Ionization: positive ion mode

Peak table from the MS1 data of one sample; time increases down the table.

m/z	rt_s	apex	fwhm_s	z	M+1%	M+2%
316.248	277	6.8e3	2	1	18	-
219.896	278	4.4e3	35	-	-	-
627.540	278	2.9e3	2	-	-	-
299.892	278	2.0e3	21	-	-	-
250.177	278	1.2e4	7	-	-	-
512.335	279	3.1e3	4	-	-	-
168.023	279	2.7e3	167	-	-	-
218.974	279	2.2e3	3	-	-	-
301.075	280	4.2e3	67	-	-	-
362.196	280	4.7e3	3	1	25	-
790.560	280	2.2e3	9	-	-	-
240.965	281	1.9e3	5	-	-	-
289.188	281	2.3e3	5	-	-	-
96.961	281	2.1e3	92	-	-	-
289.927	281	2.0e3	30	-	-	-
271.188	282	9.2e3	2	1	15	-
249.915	282	2.4e3	2	-	-	-
229.139	282	2.0e3	2	-	-	-
169.976	282	2.6e3	112	-	-	-
282.903	283	3.7e3	2	-	-	-
344.212	283	4.6e3	3	1	33	-
257.975	283	4.5e3	5	-	-	-
137.987	283	2.3e3	126	-	-	-
782.565	284	2.4e3	7	-	-	-
247.894	284	2.3e3	4	-	-	-
308.125	284	5.6e3	3	-	-	-
226.215	284	2.3e3	2	-	-	-
761.583	285	2.8e3	4	-	-	-
297.875	285	2.1e3	137	-	-	-
156.040	286	5.3e3	250	-	-	-
243.104	286	2.0e3	3	-	-	-
216.089	286	2.0e3	8	-	-	-
359.289	287	6.7e3	3	1	20	-
260.166	287	5.9e3	3	-	-	-
257.975	287	4.8e3	14	-	-	-
249.915	287	2.3e3	6	-	-	-
215.921	287	2.1e3	4	-	-	-
206.189	287	1.9e3	3	-	-	-
236.999	288	2.9e3	44	-	-	-
215.924	288	1.9e3	3	-	-	-
147.034	288	2.5e3	61	-	-	-
260.925	288	3.1e3	67	-	-	-
90.526	289	4.0e3	10	-	-	-
240.965	289	2.0e3	6	-	-	-
603.534	290	2.4e3	31	1	40	-
257.979	291	4.4e3	11	-	-	-
309.131	291	3.5e3	3	-	-	-
137.987	291	2.1e3	17	-	-	-
365.277	292	4.1e3	3	-	-	-
343.295	292	2.0e3	3	-	-	-
255.157	292	4.0e3	3	-	-	-
256.954	292	3.5e3	5	-	-	-
249.918	293	2.5e3	3	-	-	-
350.140	294	2.9e3	3	-	-	-
169.979	294	2.4e3	7	-	-	-
256.263	294	2.9e3	2	-	-	-
215.921	294	2.1e3	5	-	-	-
342.264	295	2.5e3	3	-	-	-
249.915	296	2.1e3	3	-	-	-
282.903	296	4.0e3	3	-	-	-
169.045	297	4.8e3	85	-	-	-
318.301	297	4.0e3	3	-	-	-
231.253	297	2.6e3	3	-	-	-
171.992	297	4.3e3	230	-	-	-
176.971	297	3.1e3	167	-	-	-
169.976	297	2.6e3	62	-	-	-
218.908	298	2.1e3	2	-	-	-
158.961	298	8.7e3	169	-	-	-
344.220	298	5.2e3	3	-	-	-
208.943	298	4.5e3	155	-	-	-
593.333	298	2.2e3	3	-	-	-
229.139	298	2.2e3	5	-	-	-
239.966	298	1.0e4	119	-	-	-
225.914	298	2.5e3	3	-	-	-
614.183	299	2.7e3	4	-	-	-
245.080	299	5.8e3	4	1	14	-
149.021	299	2.7e3	1	-	-	-
385.306	299	8.0e3	3	1	24	-
358.227	299	3.5e3	3	-	-	-
249.915	299	2.4e3	9	-	-	-
288.291	300	7.0e3	3	1	20	-
278.027	300	2.3e3	50	-	-	-
288.920	300	2.0e3	15	-	-	-
318.879	301	1.1e4	1	-	-	-
188.919	301	1.1e4	1	-	-	-
101.950	301	7.3e3	1	-	-	-
280.097	301	5.5e3	2	-	-	-
100.113	301	4.4e3	1	-	-	-
77.040	301	2.7e3	2	-	-	-
302.081	301	2.2e3	2	-	-	-
149.953	301	2.1e3	2	-	-	-
200.941	301	2.1e3	2	-	-	-
212.072	301	2.0e3	1	-	-	-
370.350	301	2.0e3	7	-	-	-
184.002	301	1.1e4	255	-	-	-
272.933	301	1.0e4	129	-	-	-
414.301	301	2.6e3	3	-	-	-
282.903	301	3.8e3	3	-	-	-
129.979	301	3.2e3	208	-	-	-
274.965	302	2.4e3	11	-	-	-
272.257	303	7.1e3	3	-	-	-
254.246	303	4.4e3	2	-	-	-
215.927	303	2.2e3	3	-	-	-
260.238	303	2.7e3	3	-	-	-
245.914	304	2.6e3	19	-	-	-
229.942	304	2.0e3	15	-	-	-
282.907	304	3.9e3	5	-	-	-
790.555	304	2.4e3	33	-	-	-
200.236	305	7.4e3	3	1	13	-
229.142	305	2.3e3	4	-	-	-
73.532	305	3.0e3	254	-	-	-
257.975	305	4.6e3	4	-	-	-
215.158	306	9.2e3	3	-	-	-
443.233	306	6.6e3	3	1	29	-
491.229	306	4.7e3	2	-	-	-
257.979	306	4.1e3	2	-	-	-
229.139	306	2.4e3	7	-	-	-
493.226	306	2.4e3	3	-	-	-
274.965	306	2.3e3	7	-	-	-
318.106	307	4.0e3	3	-	-	-
537.206	307	2.3e3	3	-	-	-
535.205	307	2.1e3	2	-	-	-
217.101	307	2.1e3	3	-	-	-
260.925	307	3.2e3	31	-	-	-
329.232	307	2.0e3	3	-	-	-
165.045	308	3.2e3	83	-	-	-
240.965	308	2.0e3	2	-	-	-
249.918	308	2.2e3	2	-	-	-
215.921	308	2.2e3	7	-	-	-
329.226	308	2.2e3	2	-	-	-
257.975	309	4.3e3	2	-	-	-
254.249	310	5.0e3	3	-	-	-
348.213	310	4.3e3	3	1	22	-
350.987	310	4.1e3	4	-	-	-
257.979	310	4.1e3	2	-	-	-
214.252	310	7.2e3	3	1	18	-
348.990	310	4.8e3	4	-	-	-
327.008	310	2.5e3	4	-	-	-
368.280	311	4.8e3	3	-	-	-
219.896	311	4.4e3	73	-	-	-
282.903	311	3.8e3	6	-	-	-
787.607	311	1.9e3	5	-	-	-
419.241	312	3.3e3	3	-	-	-
168.023	312	2.6e3	32	-	-	-
256.299	313	6.4e3	3	1	19	-
288.287	313	2.4e3	2	-	-	-
217.101	313	2.1e3	2	-	-	-
282.907	313	4.0e3	5	-	-	-
228.270	314	3.7e3	3	-	-	-
82.016	315	3.6e3	3	-	-	-
345.280	315	2.1e3	3	-	-	-
125.086	315	2.0e3	8	-	-	-
236.999	315	2.7e3	43	-	-	-
790.563	315	2.1e3	2	-	-	-
137.986	315	2.0e3	67	-	-	-
229.139	316	2.3e3	5	-	-	-
247.894	316	2.3e3	5	-	-	-
238.216	317	5.1e3	3	-	-	-
261.110	317	2.6e3	40	-	-	-
282.903	317	3.9e3	3	-	-	-
225.911	318	3.2e3	29	-	-	-
839.263	318	2.2e3	3	-	-	-
839.463	318	2.2e3	3	-	-	-
245.914	320	2.4e3	15	-	-	-
249.915	320	2.1e3	7	-	-	-
209.190	320	3.9e3	5	1	17	-
280.263	320	8.1e3	3	1	18	-
213.138	321	2.3e3	3	-	-	-
215.921	321	2.0e3	3	-	-	-
409.304	321	2.0e3	3	-	-	-
324.237	322	4.3e3	3	1	24	-
168.027	322	3.5e3	3	-	-	-
242.282	322	2.7e3	6	-	-	-
274.965	322	2.0e3	40	-	-	-
257.975	323	4.2e3	67	-	-	-
149.081	323	2.6e3	36	-	-	-
233.077	323	2.0e3	27	-	-	-
168.023	324	2.8e3	5	-	-	-
256.954	324	3.5e3	44	-	-	-
453.170	325	6.0e3	7	1	21	-
514.318	325	4.2e3	3	1	31	-
282.903	325	4.0e3	5	-	-	-
225.911	325	3.0e3	7	-	-	-
370.356	325	2.8e3	19	-	-	-
229.142	325	2.3e3	5	-	-	-
415.211	325	6.6e3	3	1	25	-
247.891	325	2.1e3	6	-	-	-
282.907	326	3.9e3	3	-	-	-
603.534	326	3.0e3	58	1	45	-
240.968	326	2.0e3	3	-	-	-
218.908	326	1.9e3	3	-	-	-
370.294	327	5.9e3	2	-	-	-
362.173	327	5.6e3	3	-	-	-
125.082	327	1.9e3	6	-	-	-
268.261	327	2.4e3	3	-	-	-
325.138	327	7.3e3	3	1	16	-
307.128	327	6.6e3	3	1	15	-
159.076	327	6.4e3	3	-	-	-
521.218	327	4.0e3	3	1	31	-
230.122	328	2.5e3	2	-	-	-
